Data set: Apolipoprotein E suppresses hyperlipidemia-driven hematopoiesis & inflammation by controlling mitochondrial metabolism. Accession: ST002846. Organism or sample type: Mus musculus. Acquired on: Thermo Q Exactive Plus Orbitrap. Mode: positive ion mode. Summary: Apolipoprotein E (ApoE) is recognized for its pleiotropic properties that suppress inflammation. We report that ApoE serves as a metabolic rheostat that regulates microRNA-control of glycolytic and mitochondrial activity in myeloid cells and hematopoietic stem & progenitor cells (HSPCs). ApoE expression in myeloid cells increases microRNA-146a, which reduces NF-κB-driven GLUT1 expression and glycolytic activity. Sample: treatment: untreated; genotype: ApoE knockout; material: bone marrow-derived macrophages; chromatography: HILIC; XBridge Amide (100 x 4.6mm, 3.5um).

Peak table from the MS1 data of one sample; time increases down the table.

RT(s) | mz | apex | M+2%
297 | 108.0556 | 4.1e4 | -
297 | 192.2309 | 3.1e4 | -
299 | 365.1567 | 1.2e5 | -
299 | 409.1830 | 1.0e5 | -
299 | 349.1830 | 9.5e4 | -
299 | 724.5255 | 8.2e4 | -
299 | 810.5978 | 7.7e4 | -
299 | 398.3121 | 7.0e4 | -
299 | 99.0552 | 6.2e4 | -
299 | 497.2354 | 6.1e4 | -
299 | 541.2618 | 3.5e4 | -
299 | 437.2352 | 3.3e4 | -
299 | 322.1323 | 3.1e4 | -
299 | 796.6156 | 3.0e4 | -
299 | 105.0658 | 2.9e4 | -
301 | 94.0525 | 2.5e5 | -
301 | 120.0556 | 1.6e5 | -
301 | 362.2411 | 1.3e5 | -
301 | 752.5545 | 6.0e4 | -
301 | 282.8506 | 4.7e4 | -
301 | 102.0338 | 3.5e4 | -
301 | 83.0689 | 3.1e4 | -
301 | 703.5729 | 3.1e4 | -
301 | 138.1025 | 2.8e4 | -
302 | 281.1148 | 1.2e5 | -
302 | 782.5664 | 9.9e4 | -
302 | 265.1409 | 9.3e4 | -
302 | 768.5856 | 6.8e4 | -
302 | 336.1093 | 4.7e4 | -
302 | 181.8992 | 4.7e4 | -
302 | 758.5658 | 3.7e4 | -
302 | 83.0517 | 3.5e4 | -
302 | 217.1293 | 3.5e4 | -
302 | 414.2148 | 3.4e4 | -
302 | 298.8246 | 3.3e4 | -
302 | 447.3464 | 3.1e4 | -
302 | 80.0369 | 3.1e4 | -
302 | 213.8472 | 2.8e4 | -
302 | 141.0658 | 2.6e4 | -
302 | 289.0807 | 2.6e4 | -
302 | 238.1011 | 2.6e4 | -
304 | 79.0291 | 5.2e5 | -
304 | 760.5822 | 1.1e5 | -
304 | 808.5825 | 7.2e4 | -
304 | 794.6026 | 7.0e4 | -
304 | 750.5400 | 5.9e4 | -
304 | 153.0901 | 5.5e4 | -
304 | 176.0705 | 4.7e4 | -
304 | 732.5519 | 4.6e4 | -
304 | 245.1148 | 4.6e4 | -
304 | 378.2147 | 3.7e4 | -
304 | 86.0236 | 3.5e4 | -
304 | 313.1048 | 3.2e4 | -
304 | 303.1411 | 2.9e4 | -
304 | 344.3154 | 2.6e4 | -
306 | 70.0652 | 9.5e4 | -
306 | 197.8733 | 6.2e4 | -
306 | 786.5980 | 4.9e4 | -
306 | 811.6011 | 4.1e4 | -
306 | 725.5291 | 3.9e4 | -
306 | 318.2999 | 3.7e4 | -
306 | 242.0231 | 3.0e4 | -
306 | 353.1358 | 2.8e4 | -
308 | 311.0892 | 4.1e4 | -
308 | 400.3416 | 3.3e4 | -
308 | 199.8704 | 2.9e4 | -
308 | 137.1072 | 2.6e4 | -
309 | 67.0418 | 2.7e5 | -
309 | 108.0681 | 2.6e5 | -
309 | 84.0573 | 1.1e5 | -
309 | 373.0612 | 6.6e4 | -
309 | 357.0874 | 5.9e4 | -
309 | 783.5700 | 5.5e4 | -
309 | 319.1150 | 3.3e4 | -
309 | 346.3101 | 3.1e4 | -
309 | 321.1517 | 2.9e4 | -
311 | 266.1726 | 1.1e5 | -
311 | 331.0607 | 8.2e4 | -
311 | 76.0393 | 6.5e4 | -
311 | 304.2996 | 4.3e4 | -
311 | 314.3416 | 4.3e4 | -
311 | 79.9875 | 2.7e4 | -
313 | 208.1435 | 6.9e4 | -
313 | 170.0736 | 5.1e4 | -
313 | 207.0780 | 3.7e4 | -
313 | 213.1232 | 2.7e4 | -
314 | 112.8957 | 3.2e5 | -
314 | 152.0705 | 2.6e5 | -
314 | 114.8926 | 1.1e5 | -
314 | 267.0062 | 5.9e4 | -
314 | 286.3102 | 5.9e4 | -
314 | 315.0579 | 4.4e4 | -
314 | 93.0447 | 3.3e4 | -
314 | 221.0549 | 3.2e4 | -
316 | 233.0549 | 4.6e5 | -
316 | 249.0289 | 2.0e5 | -
316 | 283.0941 | 1.3e5 | -
316 | 83.0630 | 1.1e5 | -
316 | 96.0637 | 9.9e4 | -
316 | 267.1201 | 7.0e4 | -
316 | 134.0600 | 6.5e4 | -
316 | 235.0341 | 3.9e4 | -
316 | 303.0965 | 3.8e4 | -
316 | 289.0808 | 3.3e4 | -
316 | 184.1121 | 3.2e4 | -
316 | 218.0841 | 2.8e4 | -
318 | 836.5399 | 8.1e4 | -
318 | 315.0868 | 3.7e4 | -
318 | 189.0576 | 2.9e4 | -
318 | 223.1689 | 2.7e4 | -
320 | 812.5411 | 1.1e5 | -
320 | 838.5553 | 8.9e4 | -
320 | 146.1175 | 6.7e4 | -
320 | 840.5687 | 5.9e4 | -
320 | 269.0785 | 4.0e4 | -
320 | 703.5723 | 3.8e4 | -
320 | 262.9779 | 3.2e4 | -
320 | 274.2011 | 3.0e4 | -
320 | 124.0757 | 3.0e4 | -
320 | 248.1491 | 2.9e4 | -
320 | 323.1825 | 2.9e4 | -
320 | 62.0603 | 2.6e4 | -
321 | 217.0810 | 3.1e5 | -
321 | 134.0712 | 8.1e4 | -
321 | 109.0760 | 7.0e4 | -
321 | 295.0939 | 6.8e4 | -
321 | 309.1099 | 5.1e4 | -
321 | 234.0583 | 5.1e4 | -
321 | 331.1725 | 4.5e4 | -
321 | 285.1308 | 4.2e4 | -
321 | 81.0470 | 4.2e4 | -
321 | 790.5568 | 4.2e4 | -
321 | 293.1357 | 3.9e4 | -
321 | 788.5398 | 3.9e4 | -
321 | 282.0930 | 3.9e4 | -
321 | 295.1513 | 3.5e4 | -
321 | 339.1563 | 3.4e4 | -
321 | 185.0920 | 3.4e4 | -
321 | 94.0651 | 3.4e4 | -
321 | 144.0655 | 3.0e4 | -
321 | 297.1305 | 2.5e4 | -
323 | 251.1253 | 1.8e5 | -
323 | 265.1159 | 9.9e4 | -
323 | 208.1441 | 9.4e4 | -
323 | 208.1462 | 8.9e4 | -
323 | 83.0639 | 5.6e4 | -
323 | 208.1675 | 4.7e4 | -
323 | 279.1199 | 4.4e4 | -
323 | 161.0920 | 4.0e4 | -
323 | 209.1529 | 4.0e4 | -
323 | 392.2457 | 3.3e4 | -
323 | 386.1235 | 3.3e4 | -
323 | 253.1046 | 3.0e4 | -
323 | 137.1073 | 3.0e4 | -
325 | 168.0655 | 1.6e5 | -
325 | 158.8432 | 1.3e5 | -
325 | 302.3050 | 3.7e4 | -
325 | 197.0395 | 3.5e4 | -
325 | 285.2057 | 3.2e4 | -
325 | 129.0658 | 2.9e4 | -
325 | 102.0662 | 2.8e4 | -
325 | 233.1124 | 2.8e4 | -
325 | 138.1025 | 2.6e4 | -
326 | 156.8452 | 9.8e4 | -
326 | 268.9982 | 4.2e4 | -
326 | 241.9678 | 3.0e4 | -
326 | 876.5534 | 2.8e4 | -
326 | 253.1627 | 2.7e4 | -
328 | 524.3707 | 3.2e5 | -
328 | 235.0131 | 8.5e4 | -
328 | 245.0994 | 6.5e4 | -
328 | 150.1277 | 4.8e4 | -
328 | 249.0862 | 4.2e4 | -
328 | 283.1303 | 3.2e4 | -
328 | 511.3962 | 2.9e4 | -
328 | 359.1238 | 2.9e4 | -
330 | 281.0896 | 2.5e5 | -
330 | 218.9431 | 2.4e5 | -
330 | 203.0654 | 1.5e5 | -
330 | 138.9383 | 1.4e5 | -
330 | 522.3551 | 1.2e5 | -
330 | 80.9479 | 1.2e5 | -
330 | 142.8692 | 1.0e5 | -
330 | 84.0573 | 1.0e5 | -
330 | 331.2043 | 7.0e4 | -
330 | 207.0029 | 6.2e4 | -
330 | 253.1409 | 6.1e4 | -
330 | 402.0974 | 6.1e4 | -
330 | 227.1041 | 6.0e4 | -
330 | 544.3393 | 5.6e4 | -
330 | 288.0871 | 4.9e4 | -
330 | 221.0185 | 4.6e4 | -
330 | 281.0787 | 4.5e4 | -
330 | 297.0734 | 3.9e4 | -
330 | 247.1152 | 3.7e4 | -
330 | 422.1950 | 3.5e4 | -
330 | 191.0289 | 3.3e4 | -
330 | 150.0549 | 3.3e4 | -
330 | 283.1898 | 3.3e4 | -
330 | 288.2166 | 3.2e4 | -
